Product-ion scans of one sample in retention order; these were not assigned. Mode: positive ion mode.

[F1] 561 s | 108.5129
peak_list = [(108.060, 1000), (108.081, 776), (108.098, 664)]

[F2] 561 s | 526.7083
peak_list = [(80.947, 134), (136.821, 50), (188.914, 289), (190.902, 1000), (191.076, 238), (193.083, 224), (235.213, 230), (273.199, 263), (300.133, 199), (448.669, 50), (460.790, 168), (467.011, 179), (483.672, 76), (483.882, 269), (487.937, 101)]

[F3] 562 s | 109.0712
peak_list = [(75.933, 1000), (92.370, 1000)]

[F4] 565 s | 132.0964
peak_list = [(86.095, 449), (101.508, 1000), (116.963, 488)]

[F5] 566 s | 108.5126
peak_list = [(108.052, 1000)]

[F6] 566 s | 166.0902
peak_list = [(80.996, 444), (124.086, 1000)]

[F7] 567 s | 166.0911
peak_list = [(83.061, 528), (107.060, 545), (124.089, 1000)]

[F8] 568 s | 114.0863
peak_list = [(114.066, 200), (114.088, 1000)]

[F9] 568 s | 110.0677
peak_list = [(90.506, 194), (99.510, 358), (108.518, 307), (110.072, 1000)]

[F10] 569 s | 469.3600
peak_list = [(154.073, 746), (222.860, 623), (287.176, 1000), (312.819, 164), (330.849, 533), (331.041, 148), (417.247, 516), (420.786, 729), (426.004, 508), (451.967, 451)]

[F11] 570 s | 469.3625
peak_list = [(134.068, 149), (184.889, 826), (240.966, 603), (286.160, 388), (287.173, 1000), (289.740, 248), (292.891, 157), (301.015, 744), (460.868, 165), (466.305, 463), (467.400, 463)]

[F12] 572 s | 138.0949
peak_list = [(137.103, 282), (138.065, 224), (138.098, 1000), (138.243, 80)]

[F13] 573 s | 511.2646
peak_list = [(115.019, 52), (142.938, 1000), (142.977, 33), (160.056, 30), (160.946, 47), (160.987, 49), (161.034, 23), (161.151, 26), (185.221, 44), (185.944, 42), (186.930, 62), (206.898, 53), (298.041, 84), (306.820, 66), (344.177, 35), (403.803, 61), (441.778, 39), (469.397, 47), (494.418, 30), (509.103, 33), (509.467, 65)]

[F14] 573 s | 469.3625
peak_list = [(132.100, 816), (133.979, 184), (256.885, 294), (284.814, 382), (287.170, 1000), (288.168, 169), (347.256, 537), (401.056, 603), (451.448, 618)]

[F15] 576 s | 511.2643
peak_list = [(82.941, 71), (142.938, 1000), (144.934, 177), (160.952, 145), (175.151, 64), (201.164, 65), (223.061, 75), (267.270, 57), (416.768, 20), (430.431, 71), (469.372, 122), (470.380, 134), (471.988, 39), (508.824, 93)]

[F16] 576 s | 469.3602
peak_list = [(80.938, 900), (137.954, 225), (143.077, 887), (176.064, 938), (284.825, 925), (287.169, 963), (338.081, 925), (362.820, 849), (440.843, 1000)]

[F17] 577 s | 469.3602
peak_list = [(132.989, 693), (136.119, 1000), (170.878, 940), (303.151, 693), (322.952, 584), (346.965, 901), (407.085, 623), (455.096, 604)]

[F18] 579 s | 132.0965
peak_list = [(86.097, 1000), (100.953, 442), (101.006, 986)]

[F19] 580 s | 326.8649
peak_list = [(90.975, 842), (151.111, 315), (158.962, 1000), (190.892, 438), (197.077, 424), (213.109, 502), (230.841, 394), (247.908, 340), (251.889, 251), (256.002, 222), (263.118, 197), (283.268, 89), (286.230, 325), (311.284, 54), (325.171, 340)]

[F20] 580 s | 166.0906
peak_list = [(84.078, 630), (124.092, 283), (125.082, 804), (128.976, 196), (137.109, 522), (137.171, 337), (147.090, 1000)]

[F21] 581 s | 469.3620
peak_list = [(112.060, 705), (129.004, 1000), (130.949, 523), (268.074, 579), (287.178, 841), (293.117, 125), (301.121, 466), (333.970, 591), (336.997, 716), (410.991, 682), (422.070, 625), (467.259, 489)]

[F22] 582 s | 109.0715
peak_list = [(109.075, 1000)]

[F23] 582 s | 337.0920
peak_list = [(132.983, 151), (166.134, 688), (194.071, 1000), (217.016, 892)]

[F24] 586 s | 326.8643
peak_list = [(90.976, 475), (132.988, 242), (158.964, 1000), (161.113, 126), (208.169, 120), (208.912, 383), (253.895, 162), (256.966, 162), (285.162, 91), (317.890, 44)]

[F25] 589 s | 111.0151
peak_list = [(97.008, 1000), (99.516, 938)]

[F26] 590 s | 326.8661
peak_list = [(90.976, 1000), (158.962, 928), (165.127, 230), (190.968, 241), (284.904, 219), (325.013, 345)]

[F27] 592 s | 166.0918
peak_list = [(100.058, 1000), (124.085, 954), (125.077, 382), (148.085, 496)]

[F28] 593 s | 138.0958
peak_list = [(80.945, 1000), (97.076, 509)]

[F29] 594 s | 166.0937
peak_list = [(106.905, 284), (107.058, 351), (110.070, 460), (124.085, 1000), (125.107, 436), (148.085, 374)]

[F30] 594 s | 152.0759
peak_list = [(134.067, 1000)]

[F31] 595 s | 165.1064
peak_list = [(107.061, 312), (107.966, 156), (123.091, 213), (123.110, 187), (124.084, 660), (125.082, 207), (165.109, 1000)]

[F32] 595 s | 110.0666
peak_list = [(87.671, 1000)]

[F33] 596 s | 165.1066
peak_list = [(83.064, 69), (124.081, 124), (125.082, 1000), (147.089, 482), (148.085, 950)]

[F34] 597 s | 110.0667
peak_list = [(90.992, 41), (110.070, 1000)]

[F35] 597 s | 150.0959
peak_list = [(92.048, 824), (108.064, 971), (110.060, 824), (110.962, 853), (111.066, 726), (116.968, 726), (133.098, 883), (134.067, 1000)]

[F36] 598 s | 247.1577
peak_list = [(124.086, 1000), (188.922, 84), (189.110, 149), (203.074, 33), (207.143, 51), (208.834, 24), (210.976, 59), (214.889, 59), (218.873, 141), (219.143, 68), (222.911, 54), (227.936, 68), (229.103, 78), (229.931, 145), (229.995, 156), (230.141, 93), (234.855, 78)]

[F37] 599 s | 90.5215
peak_list = [(79.017, 450), (87.002, 68), (88.022, 1000), (88.061, 69)]

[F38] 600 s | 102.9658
peak_list = [(79.017, 188), (84.959, 1000), (85.961, 59), (88.021, 422), (90.016, 101), (97.026, 546), (102.968, 353)]

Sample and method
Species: Homo sapiens
Mass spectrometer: maXis
Material: facial skin swab
Method: C18 reverse phase, ESI positive, maXis
Clinical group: healthy
Extract: ethanol-water 1:1
Data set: Shiseido skin samples
Keywords: skin, beauty products
